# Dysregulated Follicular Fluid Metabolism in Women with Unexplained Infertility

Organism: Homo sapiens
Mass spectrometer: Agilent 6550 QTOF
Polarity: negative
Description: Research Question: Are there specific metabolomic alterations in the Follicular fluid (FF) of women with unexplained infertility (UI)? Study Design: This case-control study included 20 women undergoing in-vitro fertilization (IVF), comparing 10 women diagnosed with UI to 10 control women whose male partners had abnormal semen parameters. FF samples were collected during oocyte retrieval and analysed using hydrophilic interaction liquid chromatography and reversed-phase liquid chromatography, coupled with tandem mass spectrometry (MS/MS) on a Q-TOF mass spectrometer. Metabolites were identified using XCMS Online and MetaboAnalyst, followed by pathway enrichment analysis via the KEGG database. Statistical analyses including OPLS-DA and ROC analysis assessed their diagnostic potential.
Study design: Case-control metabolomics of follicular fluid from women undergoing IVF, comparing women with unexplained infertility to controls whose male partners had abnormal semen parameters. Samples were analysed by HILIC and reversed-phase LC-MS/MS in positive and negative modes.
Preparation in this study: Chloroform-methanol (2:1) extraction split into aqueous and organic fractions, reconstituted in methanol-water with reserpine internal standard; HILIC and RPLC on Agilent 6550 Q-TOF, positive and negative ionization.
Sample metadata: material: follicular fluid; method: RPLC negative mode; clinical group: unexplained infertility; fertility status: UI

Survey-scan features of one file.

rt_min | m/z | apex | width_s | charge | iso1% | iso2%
17.40 | 140.9508 | 2.8e3 | 15 | - | - | -
17.40 | 226.8673 | 2.5e3 | 19 | - | - | -
17.40 | 156.9207 | 2.1e3 | 19 | - | - | -
17.40 | 194.8930 | 1.6e3 | 16 | - | - | -
17.40 | 296.9972 | 4.7e2 | 8 | - | - | -
17.40 | 198.9798 | 3.5e2 | 8 | - | - | -
17.40 | 173.0031 | 2.7e2 | 8 | - | - | -
17.42 | 176.9241 | 2.8e3 | 19 | 1 | 22 | 59
17.42 | 190.8906 | 2.6e3 | 24 | - | - | -
17.42 | 180.8752 | 6.0e2 | 5 | - | - | -
17.42 | 234.9997 | 5.5e2 | 16 | - | - | -
17.42 | 143.8655 | 5.1e2 | 31 | - | - | -
17.42 | 188.9102 | 4.1e2 | 10 | - | - | -
17.42 | 191.8993 | 4.0e2 | 9 | - | - | -
17.44 | 228.8647 | 2.4e3 | 22 | - | - | -
17.44 | 133.9328 | 1.2e3 | 15 | - | - | -
17.44 | 230.8615 | 1.1e3 | 18 | - | - | -
17.44 | 196.8914 | 5.0e2 | 25 | - | - | -
17.44 | 246.9991 | 4.4e2 | 14 | - | - | -
17.44 | 236.9942 | 3.8e2 | 8 | - | - | -
17.44 | 189.8680 | 3.0e2 | 6 | - | - | -
17.44 | 372.9311 | 2.2e2 | 7 | - | - | -
17.45 | 192.8909 | 2.5e3 | 23 | - | - | -
17.45 | 228.8628 | 2.0e3 | 17 | - | - | -
17.45 | 176.8859 | 1.7e3 | 15 | - | - | -
17.45 | 178.8822 | 1.5e3 | 21 | - | - | -
17.45 | 296.9489 | 6.3e2 | 29 | - | - | -
17.45 | 168.9886 | 6.0e2 | 16 | - | - | -
17.45 | 267.0086 | 4.2e2 | 6 | - | - | -
17.45 | 196.9829 | 4.2e2 | 14 | - | - | -
17.47 | 158.9190 | 3.3e3 | 28 | - | - | -
17.47 | 187.8711 | 1.4e3 | 25 | - | - | -
17.47 | 202.9599 | 8.3e2 | 36 | - | - | -
17.47 | 222.8474 | 6.0e2 | 24 | - | - | -
17.47 | 202.9958 | 5.4e2 | 20 | - | - | -
17.47 | 149.9024 | 3.9e2 | 14 | - | - | -
17.47 | 180.9218 | 3.0e2 | 8 | - | - | -
17.49 | 136.9128 | 1.4e3 | 17 | - | - | -
17.49 | 177.8420 | 8.9e2 | 11 | - | - | -
17.49 | 122.9843 | 6.5e2 | 23 | - | - | -
